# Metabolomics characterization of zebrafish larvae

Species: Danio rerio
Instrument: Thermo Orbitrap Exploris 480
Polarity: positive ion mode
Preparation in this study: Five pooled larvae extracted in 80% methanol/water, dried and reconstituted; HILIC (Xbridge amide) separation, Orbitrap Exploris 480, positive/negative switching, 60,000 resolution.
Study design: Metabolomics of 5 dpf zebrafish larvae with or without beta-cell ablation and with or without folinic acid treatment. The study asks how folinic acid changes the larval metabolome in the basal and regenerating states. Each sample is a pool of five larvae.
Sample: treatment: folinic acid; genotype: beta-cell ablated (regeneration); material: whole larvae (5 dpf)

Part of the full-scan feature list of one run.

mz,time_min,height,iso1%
86.096,6.82,1.1e7,0
81.045,6.83,1.4e6,-
428.124,6.86,1.0e6,17
146.118,6.87,2.5e7,8
87.044,6.87,1.9e6,5
383.138,6.87,1.9e6,18
258.109,6.88,2.0e6,10
284.099,6.89,3.6e6,12
152.057,6.89,3.4e6,6
289.116,6.89,2.7e6,5
181.028,6.90,7.7e5,-
212.103,6.91,4.3e6,9
100.112,6.91,1.8e6,-
285.145,6.91,1.7e6,14
166.072,6.94,5.1e6,6
218.139,6.95,7.5e6,10
220.069,6.96,3.7e6,-
180.077,6.96,1.4e6,-
152.082,6.96,1.1e6,12
160.097,6.96,8.9e5,-
236.043,6.96,8.9e5,12
198.087,6.97,2.6e8,9
156.077,6.97,3.6e6,6
110.071,6.97,1.1e6,7
199.085,6.98,2.9e6,-
262.091,6.98,1.9e6,9
240.109,6.99,1.6e7,9
315.167,6.99,5.0e6,14
254.089,6.99,4.5e6,8
238.094,6.99,1.9e6,7
236.078,6.99,1.9e6,8
165.051,6.99,1.3e6,18
133.032,7.00,2.2e6,5
140.068,7.00,8.4e5,-
150.058,7.02,2.1e7,6
104.053,7.03,1.2e6,-
235.165,7.04,7.3e7,11
257.147,7.04,2.3e6,12
352.244,7.04,1.8e6,18
118.086,7.05,1.7e8,5
140.068,7.05,1.4e6,-
156.042,7.06,1.1e6,7
212.092,7.07,1.0e7,12
176.139,7.08,3.0e6,9
195.065,7.08,1.6e6,9
144.102,7.08,1.0e6,14
384.129,7.11,1.1e6,21
136.076,7.12,3.8e6,11
180.077,7.12,8.7e5,10
200.092,7.12,8.0e5,12
182.081,7.13,2.0e8,10
165.055,7.13,2.8e7,10
179.005,7.13,5.1e6,7
147.044,7.13,3.1e6,10
123.044,7.13,1.5e6,11
150.077,7.13,1.0e6,7
198.099,7.13,1.0e6,-
119.049,7.13,9.4e5,9
198.097,7.13,9.3e5,-
840.190,7.13,7.9e5,-
262.165,7.13,7.6e5,-
307.096,7.14,3.3e6,13
72.081,7.14,1.3e6,-
148.097,7.14,8.4e5,-
557.126,7.15,7.9e5,20
126.022,7.16,2.1e7,2
251.037,7.16,1.8e6,-
160.097,7.16,1.2e6,-
796.172,7.17,1.1e6,-
104.071,7.17,1.0e6,-
204.123,7.18,6.3e7,10
124.100,7.18,1.8e7,-
72.081,7.18,5.3e6,5
77.091,7.18,3.0e6,-
123.097,7.18,1.3e6,-
243.101,7.18,1.1e6,8
177.062,7.21,6.7e6,5
116.071,7.22,3.3e7,-
104.071,7.22,5.3e6,5
160.133,7.22,3.1e6,10
365.133,7.22,3.1e6,-
165.051,7.22,7.9e5,-
441.234,7.23,1.4e6,23
261.145,7.24,2.6e6,12
116.071,7.25,4.9e7,0
348.070,7.25,6.1e6,10
363.089,7.25,5.0e6,-
122.084,7.25,5.0e6,-
117.074,7.25,2.6e6,6
362.085,7.25,9.1e5,-
396.147,7.26,5.0e6,-
608.089,7.26,3.9e6,19
248.149,7.26,1.6e6,11
229.155,7.26,1.4e6,12
204.087,7.26,1.2e6,-
70.065,7.26,1.1e6,7
395.143,7.26,1.0e6,-
214.163,7.26,7.9e5,-
205.101,7.27,3.5e6,9
454.238,7.27,1.1e6,-
261.091,7.27,8.0e5,-
336.068,7.29,1.2e6,-
247.129,7.30,2.0e6,11
290.135,7.30,1.6e6,14
304.162,7.30,1.1e6,-
299.100,7.30,8.1e5,12
321.116,7.31,5.3e7,1
308.091,7.31,8.9e6,11
320.112,7.31,8.5e6,-
130.050,7.31,5.0e6,-
241.155,7.31,2.2e6,14
319.109,7.31,1.8e6,-
84.044,7.31,1.5e6,-
532.152,7.32,3.4e6,8
107.065,7.32,2.0e6,-
404.145,7.33,3.8e6,20
212.043,7.34,1.7e8,4
154.074,7.34,1.0e8,0
148.060,7.34,6.5e7,6
423.079,7.34,1.7e7,9
153.071,7.34,8.7e6,-
136.064,7.34,7.6e6,-
130.050,7.34,6.5e6,6
89.055,7.34,2.7e6,-
84.044,7.34,2.4e6,4
102.055,7.34,2.4e6,-
634.115,7.34,2.1e6,16
213.040,7.34,1.8e6,-
365.110,7.34,1.5e6,-
152.068,7.34,1.5e6,-
132.077,7.35,1.7e6,-
359.096,7.35,1.3e6,11
726.221,7.36,1.6e6,11
81.045,7.36,1.3e6,-
515.186,7.39,1.6e7,5
514.182,7.39,3.2e6,-
322.077,7.39,3.1e6,-
606.289,7.39,1.5e6,-
304.150,7.40,3.4e8,0
303.146,7.40,6.6e7,-
302.143,7.40,1.4e7,-
607.292,7.40,4.0e6,-
301.140,7.40,2.9e6,-
326.132,7.40,1.6e6,-
286.139,7.40,1.4e6,-
268.128,7.40,1.1e6,-
200.120,7.40,9.9e5,8
443.055,7.40,9.2e5,-
90.055,7.41,5.3e6,-
114.066,7.41,1.3e6,-
428.037,7.42,6.0e6,12
134.045,7.42,5.2e6,4
162.076,7.42,4.4e6,5
229.118,7.42,2.1e6,-
104.071,7.42,2.0e6,5
192.097,7.42,2.0e6,-
233.113,7.42,2.0e6,7
487.128,7.42,1.3e6,-
263.087,7.42,1.2e6,-
405.010,7.42,8.8e5,-
416.033,7.42,8.6e5,-
289.144,7.42,8.0e5,-
249.108,7.42,7.6e5,-
257.141,7.43,1.7e7,-
692.166,7.43,6.7e6,3
664.117,7.43,5.4e6,23
269.073,7.43,5.1e6,-
256.137,7.43,3.1e6,-
691.164,7.43,2.9e6,-
256.082,7.43,2.2e6,12
259.129,7.43,1.5e6,26
336.081,7.43,1.4e6,-
243.026,7.43,1.4e6,6
259.156,7.43,1.3e6,-
772.132,7.43,1.2e6,-
285.085,7.43,1.2e6,12
235.093,7.43,1.1e6,-
690.160,7.43,8.7e5,-
276.119,7.43,8.6e5,-
319.100,7.43,8.5e5,-
245.113,7.43,7.6e5,-
384.129,7.43,7.4e5,20
98.071,7.44,3.9e6,-
219.098,7.44,1.2e6,7
124.087,7.44,9.8e5,-
261.037,7.44,9.0e5,-
242.122,7.45,8.3e5,-
110.027,7.46,2.6e6,-
219.134,7.46,1.9e6,11
204.134,7.48,1.4e7,8
203.139,7.48,2.4e6,-
161.092,7.48,1.2e6,-
225.016,7.48,8.5e5,9
176.128,7.48,8.4e5,9
508.003,7.49,1.6e7,11
277.097,7.49,3.0e6,10
205.082,7.49,2.3e6,9
523.022,7.49,2.1e6,-
362.156,7.49,1.6e6,13
529.971,7.49,1.4e6,24
215.139,7.49,1.1e6,-
146.081,7.49,9.2e5,-
570.999,7.49,7.8e5,28
132.077,7.50,5.2e7,7
613.159,7.50,6.7e6,24
639.209,7.50,5.7e6,5
626.184,7.50,2.2e6,15
638.206,7.50,2.2e6,-
246.091,7.50,8.5e5,-
165.051,7.51,2.3e6,-
273.048,7.51,1.3e6,6
81.045,7.51,9.4e5,-
90.055,7.52,1.2e7,3
94.062,7.52,1.2e7,-
277.139,7.52,2.6e6,11
155.081,7.52,1.2e6,8
133.074,7.52,8.5e5,6
888.224,7.52,7.5e5,-
888.147,7.53,8.1e5,-
162.112,7.54,8.3e7,7
175.108,7.54,6.9e6,7
263.146,7.54,5.8e6,7
169.106,7.54,5.6e6,-
484.976,7.54,1.3e6,15
181.028,7.54,8.9e5,-
132.081,7.56,9.2e5,-
142.026,7.57,1.6e6,-
289.139,7.59,1.7e7,14
104.071,7.59,2.0e6,-
142.026,7.60,4.2e6,2
245.113,7.61,7.5e7,12
76.039,7.62,3.5e6,3
173.128,7.62,1.0e6,7
104.071,7.63,1.8e7,5
120.066,7.63,9.7e6,4
87.044,7.63,2.6e6,4
86.060,7.63,2.2e6,5
125.076,7.63,8.7e5,-
102.055,7.63,7.6e5,-
258.110,7.65,1.3e8,9
76.039,7.65,4.5e6,2
229.155,7.65,2.8e6,10
280.092,7.65,1.2e6,8
515.213,7.65,1.0e6,22
296.066,7.65,9.0e5,9
191.103,7.65,7.4e5,-
184.125,7.66,7.4e6,-
182.110,7.66,2.4e6,-
98.071,7.66,1.6e6,-
85.076,7.66,1.1e6,-
183.122,7.66,9.3e5,-
76.039,7.67,2.4e6,-
166.053,7.67,1.3e6,7
147.076,7.70,8.1e7,6
130.050,7.70,1.9e7,5
154.087,7.70,7.9e6,-
84.044,7.70,2.2e6,6
427.095,7.70,2.0e6,13
334.118,7.70,1.5e6,11
136.064,7.70,1.2e6,-
440.120,7.70,9.3e5,-
184.073,7.71,5.0e7,6
101.071,7.71,1.0e6,4
216.063,7.72,5.2e6,6
190.144,7.72,3.5e6,9
241.155,7.72,2.4e6,12
367.139,7.72,1.5e6,13
146.118,7.74,1.1e7,8
84.044,7.74,2.1e6,-
257.154,7.75,1.2e6,-
98.071,7.77,2.6e6,-
81.045,7.77,7.6e5,-
160.133,7.79,1.1e7,9
261.108,7.79,1.0e6,13
106.050,7.80,8.3e6,3
176.103,7.80,4.4e6,6
133.061,7.80,4.3e6,4
159.076,7.80,1.6e6,8
278.112,7.80,1.4e6,-
344.134,7.80,8.2e5,13
81.045,7.83,7.7e5,-
147.022,7.87,1.7e6,-
88.076,7.87,9.4e5,4
229.118,7.92,9.4e5,11
372.190,7.98,9.3e5,-
118.086,7.98,7.4e5,-
156.077,7.99,1.8e7,7
276.155,7.99,1.5e6,12
288.203,8.03,1.9e6,14
290.146,8.03,1.2e6,10
262.140,8.04,1.8e6,11
98.071,8.06,3.0e6,-
124.087,8.06,9.2e5,-
104.107,8.11,3.0e7,-
105.110,8.14,1.6e6,3
98.071,8.15,3.6e6,4
105.110,8.18,1.6e6,4
247.111,8.20,3.7e6,-
200.120,8.23,7.4e6,0
223.075,8.23,5.7e6,7
199.117,8.23,8.8e5,-
274.188,8.27,9.7e5,10
85.076,8.31,7.5e5,-
124.087,8.32,1.1e6,-
98.071,8.41,3.1e6,-
102.091,8.44,8.7e5,-
120.102,8.48,5.6e6,6
102.091,8.51,1.2e6,4
244.214,8.56,5.0e6,0
243.211,8.56,1.1e6,-
122.081,8.60,9.2e5,-
98.071,8.64,3.4e6,-
124.087,8.64,1.3e6,-
139.132,8.72,8.5e6,0
138.129,8.72,8.9e5,-
85.076,8.87,7.5e5,-
98.071,9.01,2.8e6,-
136.940,9.05,8.3e6,-
94.930,9.05,1.9e6,-
138.938,9.05,1.2e6,-
122.925,9.09,5.0e6,-
94.930,9.09,2.9e6,-
176.875,9.10,1.0e7,-
178.873,9.10,2.3e6,-
119.925,9.10,1.6e6,-
137.943,9.10,1.2e6,-
212.852,9.10,1.1e6,-
136.945,9.13,1.0e6,-
98.071,9.14,7.3e6,5
124.087,9.14,3.6e6,6
234.917,9.15,1.1e8,5
138.938,9.15,1.1e7,2
220.902,9.15,9.0e6,-
222.900,9.15,2.0e6,-
238.913,9.15,1.7e6,-
136.940,9.16,7.4e7,-
122.925,9.16,6.3e6,1
123.920,9.16,8.7e5,-
109.917,9.16,7.8e5,-
332.894,9.18,1.0e8,6
430.871,9.18,2.8e7,8
236.915,9.18,2.4e7,5
528.848,9.18,2.3e7,12
626.825,9.18,1.9e7,12
318.879,9.18,1.6e7,5
724.803,9.18,5.8e6,18
514.833,9.18,5.4e6,9
612.810,9.18,5.0e6,14
416.856,9.18,4.6e6,-
336.890,9.18,3.2e6,9
316.920,9.18,3.0e6,7
822.780,9.18,2.8e6,27
290.884,9.18,2.5e6,4
630.824,9.18,2.3e6,12
710.787,9.18,1.8e6,-
532.846,9.18,1.8e6,12
372.829,9.18,1.7e6,-
418.854,9.18,1.5e6,-
434.867,9.18,1.4e6,9
414.897,9.18,1.3e6,-
304.863,9.18,1.2e6,-
666.761,9.18,1.1e6,18
808.763,9.18,1.1e6,34
712.786,9.18,1.0e6,21
512.874,9.18,9.6e5,10
470.807,9.18,8.7e5,8
728.800,9.18,7.7e5,19
764.737,9.18,7.7e5,-
610.852,9.18,7.6e5,14
234.929,9.18,7.5e5,-
94.930,9.22,1.9e6,-
138.938,9.23,7.7e6,-
119.925,9.24,1.5e6,-
94.930,9.25,2.8e6,-
98.071,9.27,6.4e6,5
124.087,9.27,2.8e6,8
138.938,9.38,1.4e6,-
218.943,9.41,5.1e6,4
160.901,9.41,1.9e6,1
286.931,9.41,7.6e5,6
104.992,9.42,6.5e6,-
300.946,9.42,3.6e6,7
120.966,9.42,1.6e6,-
104.992,9.47,1.9e7,2
284.972,9.47,1.4e7,7
202.969,9.47,9.0e6,4
366.976,9.47,5.1e6,9
448.979,9.47,3.0e6,12
270.957,9.47,2.4e6,5
120.966,9.47,1.8e6,2
382.950,9.47,1.5e6,-
144.927,9.47,1.3e6,-
242.962,9.47,1.2e6,5
308.934,9.47,1.2e6,-
464.953,9.47,1.1e6,15
352.960,9.47,9.8e5,7
90.977,9.47,9.2e5,-
612.985,9.47,8.3e5,15
434.963,9.47,7.7e5,9
186.995,9.48,2.3e7,4
